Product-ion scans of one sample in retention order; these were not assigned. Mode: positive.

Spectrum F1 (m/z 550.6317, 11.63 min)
550.630 100

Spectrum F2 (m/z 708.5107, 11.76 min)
439.206 11
495.265 62
496.269 19
497.272 7
551.329 100
552.330 37
607.391 90
608.396 44
663.455 85
664.459 37

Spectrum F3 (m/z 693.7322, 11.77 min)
380.252 42
438.283 43
467.307 46
496.324 67
525.361 44
612.924 49
641.930 41
680.734 59
690.566 100
691.511 91

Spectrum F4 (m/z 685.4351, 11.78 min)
685.435 100

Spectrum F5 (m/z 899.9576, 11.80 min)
409.268 6
438.289 5
467.312 5
496.334 4
525.351 7
554.363 4
583.893 6
641.939 4
670.452 3
899.955 100

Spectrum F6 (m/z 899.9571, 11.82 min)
380.749 4
409.270 3
409.771 4
438.786 3
467.312 3
496.330 3
525.347 4
554.375 4
612.414 6
899.957 100

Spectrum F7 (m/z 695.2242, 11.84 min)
380.749 4
409.267 5
438.285 5
467.312 4
496.325 6
496.831 5
583.391 5
612.414 5
680.464 8
695.226 100

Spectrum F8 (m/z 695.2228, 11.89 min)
380.246 4
438.290 3
496.323 3
525.343 3
554.362 3
554.874 5
583.389 4
583.889 3
612.407 5
695.224 100

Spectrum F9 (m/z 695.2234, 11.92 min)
380.248 3
438.280 5
496.330 8
505.342 4
554.869 4
559.513 5
583.386 4
680.467 3
680.709 7
695.222 100

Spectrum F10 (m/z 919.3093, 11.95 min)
409.273 3
438.289 3
467.307 4
496.330 4
525.856 5
554.382 5
583.392 4
899.950 3
900.283 3
919.303 100

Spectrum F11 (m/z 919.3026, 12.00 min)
467.307 10
467.812 4
496.324 6
496.834 4
525.354 5
554.369 6
583.896 4
729.008 3
899.608 5
919.301 100

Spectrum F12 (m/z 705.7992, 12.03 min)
365.100 5
475.292 5
495.266 10
539.348 5
551.327 10
607.386 15
663.453 10
690.464 5
691.119 5
705.796 100

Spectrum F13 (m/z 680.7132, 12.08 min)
495.264 5
496.313 4
525.357 6
551.334 5
552.337 4
612.413 4
669.446 4
677.400 4
678.484 5
680.714 100

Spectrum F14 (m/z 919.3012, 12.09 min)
438.287 3
467.305 4
496.331 6
554.364 3
554.871 3
583.385 5
583.889 3
612.410 4
641.943 3
919.303 100

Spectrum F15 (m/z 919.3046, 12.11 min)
215.146 4
438.289 3
467.305 4
496.829 4
525.349 3
583.393 4
641.434 3
758.012 3
899.959 3
919.301 100

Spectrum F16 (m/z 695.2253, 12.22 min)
409.269 4
438.286 4
467.304 4
496.328 3
525.353 6
525.855 3
554.374 5
583.391 3
612.913 2
695.226 100

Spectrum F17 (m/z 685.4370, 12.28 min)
108.086 6
365.099 6
438.272 7
473.978 5
496.322 7
496.851 6
525.350 5
612.430 6
683.430 10
685.434 100

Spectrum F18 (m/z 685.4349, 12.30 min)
117.091 8
365.117 9
415.935 7
438.288 17
447.295 9
467.310 11
496.324 7
525.346 8
583.893 8
685.435 100

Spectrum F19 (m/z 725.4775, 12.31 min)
452.790 7
510.825 7
533.324 8
685.437 67
686.437 37
694.968 7
695.234 6
709.473 13
709.812 15
725.483 100

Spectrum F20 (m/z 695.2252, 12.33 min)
380.246 3
409.265 5
467.309 4
496.330 4
525.350 3
525.852 3
554.366 3
583.388 4
612.408 3
695.225 100

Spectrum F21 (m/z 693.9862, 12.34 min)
380.244 79
438.292 69
467.308 55
496.334 49
525.349 79
525.855 66
554.376 100
612.413 67
641.432 51
641.929 56

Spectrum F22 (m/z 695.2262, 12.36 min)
409.264 3
438.288 4
467.309 3
496.329 3
525.348 5
554.369 3
583.383 2
612.410 2
641.437 3
695.224 100

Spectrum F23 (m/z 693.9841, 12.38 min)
409.264 55
438.291 57
467.312 47
496.330 100
525.347 70
525.860 49
554.376 44
583.393 98
612.413 58
670.458 41

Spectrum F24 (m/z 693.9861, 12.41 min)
380.246 83
409.264 89
438.288 100
467.309 83
496.326 92
496.830 71
525.346 88
554.369 98
583.393 71
641.440 78

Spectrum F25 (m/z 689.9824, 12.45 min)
409.269 100
447.294 46
467.311 64
467.809 48
496.830 50
554.375 66
554.875 66
583.390 59
641.429 54
686.440 71

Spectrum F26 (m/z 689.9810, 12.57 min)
409.264 71
415.937 60
438.285 100
467.308 63
496.333 93
525.349 91
554.366 54
583.396 65
686.446 85
687.444 67

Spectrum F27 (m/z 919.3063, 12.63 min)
409.267 2
438.285 3
467.310 2
496.330 2
496.832 3
525.351 2
554.376 3
583.385 2
612.413 3
919.303 100

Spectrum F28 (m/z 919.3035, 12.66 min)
438.290 3
467.310 3
496.330 4
525.345 3
554.873 2
583.390 3
612.411 3
641.434 3
641.928 2
919.303 100

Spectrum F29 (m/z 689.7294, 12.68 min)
409.271 56
438.285 100
467.314 57
496.329 50
525.346 56
554.368 48
554.873 49
583.393 64
641.434 53
686.443 100

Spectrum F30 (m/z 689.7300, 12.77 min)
380.246 63
409.263 65
438.284 83
438.786 66
467.308 73
467.805 63
525.352 100
525.849 55
583.393 64
686.432 98

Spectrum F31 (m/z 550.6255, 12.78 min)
549.301 3
549.343 3
550.628 100

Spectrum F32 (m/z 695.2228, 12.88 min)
409.269 2
438.285 2
467.309 3
496.328 4
496.832 2
525.349 4
554.376 4
583.391 4
612.409 3
695.224 100

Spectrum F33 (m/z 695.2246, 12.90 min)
380.246 4
409.269 3
467.311 3
525.341 2
525.845 2
554.868 2
583.391 3
583.897 2
612.419 3
695.225 100

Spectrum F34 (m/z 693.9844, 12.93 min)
409.265 66
438.289 100
438.786 55
467.299 56
496.328 73
525.344 57
554.375 91
583.391 87
641.432 64
641.932 59

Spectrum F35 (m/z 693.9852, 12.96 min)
380.249 46
438.289 65
467.309 90
467.805 53
496.327 96
525.349 100
525.849 65
554.370 73
583.893 71
612.409 84

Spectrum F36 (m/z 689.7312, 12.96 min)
409.264 41
415.935 47
435.281 35
447.292 52
467.310 52
496.332 44
554.366 33
583.392 39
612.413 49
686.439 100

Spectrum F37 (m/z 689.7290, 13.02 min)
380.248 64
409.270 100
435.287 57
438.289 46
467.308 69
496.328 66
525.350 49
583.390 69
612.404 77
686.438 87

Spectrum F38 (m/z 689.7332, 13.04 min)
380.245 62
409.263 72
409.771 52
438.287 64
467.313 85
496.333 77
525.351 76
554.373 78
612.413 64
686.444 100

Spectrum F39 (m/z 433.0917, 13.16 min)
90.977 41
158.964 53
184.889 10
185.042 19
203.053 45
204.057 8
226.952 34
267.044 8
365.105 100
366.108 16

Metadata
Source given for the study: food metagenome
MS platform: maXis
Study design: Untargeted LC-MS/MS metabolomics of commercial candy and confectionery products from the Global FoodOmics project. Each food item is extracted with ethanol and compared across product types; blanks and a standard mix are included.
Preparation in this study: Ethanol extraction of food; C18 reversed-phase UHPLC, Bruker maXis Impact QTOF, positive polarity LC-MS/MS.
Material: Candy_NFS
Method: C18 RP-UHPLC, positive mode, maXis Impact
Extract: ethanol
Title: GFOP - Food - Plate23 candy complex
